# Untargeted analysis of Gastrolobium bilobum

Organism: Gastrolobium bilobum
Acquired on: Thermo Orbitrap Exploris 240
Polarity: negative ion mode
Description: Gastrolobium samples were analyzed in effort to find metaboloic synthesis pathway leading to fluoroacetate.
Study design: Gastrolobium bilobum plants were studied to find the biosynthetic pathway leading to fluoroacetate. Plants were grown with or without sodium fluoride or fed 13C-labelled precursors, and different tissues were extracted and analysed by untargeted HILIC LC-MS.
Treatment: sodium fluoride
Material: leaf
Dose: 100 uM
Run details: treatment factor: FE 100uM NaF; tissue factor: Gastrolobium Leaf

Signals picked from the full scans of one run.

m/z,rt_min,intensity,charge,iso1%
347.0984,0.94,5.6e5,1,14
423.1792,0.94,9.8e4,-,-
433.2080,0.94,3.2e5,-,-
194.0459,0.94,1.1e5,-,-
253.0314,0.94,1.0e5,-,-
163.8974,0.94,6.3e4,-,-
134.8947,0.95,9.5e4,-,-
102.0196,0.95,5.3e4,-,-
281.0513,0.96,1.5e5,-,-
353.1090,0.96,8.6e4,-,-
387.0763,0.96,8.0e4,-,-
173.0818,0.96,1.6e5,-,-
280.9157,0.96,9.0e4,-,-
238.0091,0.96,7.3e4,-,-
68.0142,0.96,6.3e4,-,-
262.9051,0.96,5.4e4,-,-
293.0345,0.97,1.5e5,-,-
340.9214,0.97,8.9e4,-,-
231.9240,0.97,7.7e4,-,-
371.0046,0.97,6.6e4,-,-
75.0087,0.97,8.2e4,-,-
199.9603,0.97,7.2e4,-,-
226.0124,0.97,7.0e4,-,-
367.0881,0.97,6.5e4,-,-
183.9864,0.97,5.9e4,-,-
405.0063,0.97,8.4e4,-,-
234.8323,0.97,7.5e4,-,-
191.0134,0.97,6.7e4,-,-
63.5041,0.97,6.5e4,-,-
357.9112,0.97,5.8e4,-,-
307.9348,0.98,1.5e5,-,-
273.9609,0.98,7.2e4,-,-
132.8678,0.98,1.3e5,-,-
132.9919,0.98,7.6e4,-,-
56.7494,0.98,7.2e4,-,-
93.0206,0.98,1.6e5,-,-
227.0153,0.98,1.3e5,-,-
231.9392,0.98,1.0e5,-,-
430.0759,0.98,7.1e4,-,-
417.9483,0.98,6.6e4,-,-
63.5042,0.99,9.4e4,-,-
86.0327,0.99,6.7e4,-,-
281.0991,0.99,2.1e5,-,-
318.0286,0.99,1.1e5,-,-
517.2108,0.99,1.1e5,-,-
113.9899,0.99,8.4e4,-,-
352.0886,0.99,1.7e5,-,-
254.0377,0.99,1.4e5,-,-
128.9323,1.00,1.0e5,-,-
66.0098,1.00,1.4e5,-,-
334.0779,1.00,1.2e5,-,-
286.0908,1.00,1.3e5,-,-
383.0800,1.00,1.6e5,-,-
414.1020,1.00,1.4e5,-,-
382.0813,1.00,1.1e5,-,-
156.9755,1.00,9.0e4,-,-
116.9285,1.01,2.4e5,-,-
367.0883,1.01,1.8e5,-,-
226.9774,1.01,1.8e5,-,-
101.9337,1.01,1.7e5,-,-
56.7494,1.02,1.2e5,-,-
366.0760,1.02,1.8e5,-,-
368.0441,1.02,1.6e5,-,-
227.0543,1.02,2.8e5,-,-
554.9967,1.02,1.8e5,-,-
80.9169,1.02,6.0e5,-,-
182.9701,1.02,4.1e5,-,-
173.0456,1.02,4.1e5,-,-
307.0172,1.02,2.4e5,-,-
233.9297,1.02,1.7e5,-,-
238.0092,1.02,1.6e5,-,-
405.0945,1.03,2.3e5,-,-
426.9516,1.03,1.8e5,-,-
56.7494,1.03,1.2e5,-,-
91.0000,1.03,3.3e5,-,-
116.9286,1.03,3.0e5,-,-
448.9608,1.03,3.0e5,-,-
435.9583,1.03,3.9e5,-,-
415.0130,1.03,3.2e5,-,-
401.9479,1.03,2.5e5,-,-
337.0778,1.03,2.4e5,-,-
369.0076,1.03,2.0e5,-,-
290.9545,1.03,3.6e5,-,-
424.1090,1.03,2.7e5,-,-
117.0193,1.03,2.4e5,-,-
242.0004,1.03,1.5e5,-,-
393.0313,1.04,1.7e5,-,-
311.1691,1.04,1.4e5,-,-
256.9706,1.04,4.6e5,-,-
308.9555,1.04,3.7e5,-,-
226.7612,1.04,1.4e5,-,-
259.0071,1.04,5.1e5,-,-
78.9191,1.04,4.8e5,-,-
309.0463,1.04,3.5e5,-,-
189.0041,1.04,3.0e5,-,-
444.9619,1.04,1.6e5,-,-
176.8173,1.04,3.9e5,-,-
384.9816,1.04,1.4e5,-,-
156.9755,1.04,1.2e5,-,-
175.0611,1.05,5.0e5,-,-
